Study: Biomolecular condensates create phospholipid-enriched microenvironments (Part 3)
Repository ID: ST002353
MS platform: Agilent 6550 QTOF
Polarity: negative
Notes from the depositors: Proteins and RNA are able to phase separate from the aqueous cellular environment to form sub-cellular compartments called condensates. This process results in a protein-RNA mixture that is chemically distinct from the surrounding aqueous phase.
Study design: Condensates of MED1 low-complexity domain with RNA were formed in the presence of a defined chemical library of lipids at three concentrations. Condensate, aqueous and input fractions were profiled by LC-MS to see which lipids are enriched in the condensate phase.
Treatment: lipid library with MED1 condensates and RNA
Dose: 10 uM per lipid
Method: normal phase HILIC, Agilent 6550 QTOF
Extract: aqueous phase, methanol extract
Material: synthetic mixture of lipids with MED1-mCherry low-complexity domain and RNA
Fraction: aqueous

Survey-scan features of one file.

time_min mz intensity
1.35 115.921 3.6e4
1.35 698.285 3.6e4
1.35 183.004 2.5e4
1.35 159.919 2.3e4
1.35 1091.371 1.4e4
1.35 146.966 1.2e4
1.35 568.029 1.1e4
1.35 713.027 1.0e4
1.37 178.844 2.4e4
1.37 405.065 1.6e4
1.37 465.931 1.5e4
1.37 695.024 9.4e3
1.39 254.983 3.7e4
1.39 194.990 3.6e4
1.39 118.993 3.5e4
1.39 1055.371 3.2e4
1.39 244.988 3.0e4
1.39 276.994 2.6e4
1.39 130.993 2.6e4
1.39 226.990 2.4e4
1.39 192.991 2.2e4
1.39 326.992 2.2e4
1.39 309.001 2.1e4
1.39 294.985 2.0e4
1.39 341.008 2.0e4
1.39 358.999 1.9e4
1.39 413.972 1.8e4
1.39 965.279 1.8e4
1.39 180.990 1.7e4
1.39 409.001 1.7e4
1.39 230.991 1.7e4
1.39 242.991 1.5e4
1.39 487.020 1.4e4
1.39 505.016 1.3e4
1.39 629.026 1.2e4
1.39 339.010 1.1e4
1.39 481.025 1.1e4
1.39 467.015 1.1e4
1.39 274.999 1.1e4
1.39 381.013 1.0e4
